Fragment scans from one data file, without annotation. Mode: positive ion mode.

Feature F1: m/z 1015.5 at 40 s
837.8 [280], 917.1 [815], 917.9 [325], 968.5 [473], 970.3 [407], 974.0 [261], 977.0 [369], 982.8 [544], 985.7 [260], 987.2 [516]
989.3 [442], 994.4 [297], 995.4 [400], 996.5 [999], 997.4 [659], 997.9 [427], 998.4 [679], 1000.4 [424]

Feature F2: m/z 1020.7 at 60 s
938.1 [206], 947.9 [260], 979.0 [306], 981.3 [185], 988.3 [201], 990.7 [212], 992.7 [393], 993.9 [190], 994.7 [297], 996.0 [228]
996.9 [239], 998.2 [337], 999.5 [401], 1001.2 [416], 1002.2 [999], 1003.4 [708], 1004.5 [422], 1006.7 [207]

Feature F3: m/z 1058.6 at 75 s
871.2 [149], 903.0 [138], 986.5 [114], 987.0 [133], 1000.9 [110], 1004.2 [111], 1005.6 [104], 1020.6 [105], 1028.9 [101], 1030.3 [122]
1030.9 [125], 1036.0 [230], 1038.2 [293], 1039.6 [434], 1040.5 [999], 1041.5 [250], 1042.7 [280], 1045.2 [117]

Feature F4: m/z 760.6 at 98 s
422.2 [999], 423.1 [123], 478.3 [205], 504.3 [223], 700.5 [217], 701.4 [142], 712.4 [125], 716.2 [121], 717.3 [279], 725.4 [190]
731.1 [177], 736.0 [126], 737.0 [169], 738.8 [130], 739.7 [147], 741.3 [215], 742.3 [247], 745.6 [121]

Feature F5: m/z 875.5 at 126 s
800.9 [248], 814.6 [264], 828.8 [268], 829.5 [237], 830.3 [290], 832.4 [417], 833.4 [178], 839.9 [208], 843.7 [257], 847.9 [308]
852.3 [264], 853.6 [177], 854.5 [642], 856.1 [399], 857.3 [999], 858.5 [828], 859.4 [335], 861.0 [340]

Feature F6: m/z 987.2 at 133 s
904.4 [371], 938.8 [457], 943.6 [462], 948.0 [365], 949.2 [455], 957.6 [401], 961.3 [438], 963.6 [395], 964.5 [765], 965.2 [465]
966.8 [508], 967.4 [621], 968.2 [999], 969.2 [926], 970.0 [604], 970.7 [510], 971.5 [627], 972.6 [451]

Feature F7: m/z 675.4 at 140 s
543.0 [111], 545.1 [133], 546.1 [209], 559.1 [163], 562.0 [584], 600.0 [191], 601.0 [179], 602.0 [108], 610.2 [361], 615.1 [398]
616.2 [255], 617.1 [169], 630.2 [185], 631.3 [196], 638.0 [116], 656.2 [794], 657.3 [999], 658.3 [223]

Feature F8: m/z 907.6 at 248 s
776.3 [307], 808.2 [464], 858.7 [376], 863.6 [741], 864.7 [523], 870.2 [299], 870.9 [358], 874.2 [485], 875.0 [329], 883.6 [737]
886.0 [474], 886.7 [370], 887.7 [550], 888.4 [540], 889.3 [999], 890.3 [650], 891.9 [381], 892.8 [450]

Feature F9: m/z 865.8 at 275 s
509.3 [629], 733.8 [388], 789.5 [350], 806.5 [693], 807.5 [603], 808.5 [717], 820.6 [432], 829.7 [389], 837.6 [525], 838.9 [538]
841.0 [604], 845.3 [421], 846.6 [984], 847.5 [999], 848.4 [575], 849.1 [317], 850.8 [738], 851.7 [541]

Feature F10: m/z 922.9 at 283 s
854.1 [398], 865.0 [292], 868.8 [290], 884.6 [428], 892.9 [820], 894.1 [653], 895.1 [620], 896.0 [432], 899.0 [555], 900.2 [368]
901.1 [404], 903.4 [750], 904.0 [463], 904.6 [851], 905.3 [797], 906.2 [999], 907.1 [939], 907.8 [327]

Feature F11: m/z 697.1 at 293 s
311.3 [115], 526.9 [87], 638.4 [210], 650.2 [101], 652.3 [97], 653.3 [796], 654.4 [250], 659.9 [113], 661.3 [169], 668.7 [86]
677.7 [227], 678.3 [234], 679.2 [999], 680.3 [420], 682.1 [215], 682.9 [101], 683.7 [106], 685.5 [96]

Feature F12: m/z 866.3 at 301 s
509.2 [544], 780.2 [614], 798.4 [440], 806.4 [336], 808.5 [928], 815.1 [346], 829.2 [686], 834.0 [660], 836.9 [483], 841.6 [442]
844.0 [419], 844.9 [466], 846.4 [516], 847.3 [559], 847.9 [391], 848.4 [484], 849.0 [637], 850.4 [999]

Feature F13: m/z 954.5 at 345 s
783.5 [325], 852.3 [468], 913.5 [472], 917.2 [374], 918.1 [389], 923.9 [572], 925.5 [396], 926.5 [648], 927.6 [336], 931.8 [379]
934.0 [824], 934.7 [435], 935.6 [911], 936.5 [808], 937.1 [424], 937.7 [424], 938.4 [666], 939.5 [999]

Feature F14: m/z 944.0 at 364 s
831.5 [201], 866.6 [209], 896.6 [204], 899.3 [290], 902.9 [361], 911.8 [469], 915.1 [493], 916.5 [329], 918.0 [541], 923.0 [225]
923.6 [497], 924.4 [826], 925.1 [511], 925.6 [341], 926.4 [999], 927.5 [441], 928.3 [350], 929.0 [241]

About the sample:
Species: Homo sapiens, Streptococcus salivarius
Mass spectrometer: LTQ FT
Material: A549 epithelial cells
Method: nanoDESI scan range 600-1200 m/z
Treatment: S. salivarius co-culture
Time: 24 hours
Dataset: A549 Epithelial cell Bacteria Interaction NanoDESI-MS/MS
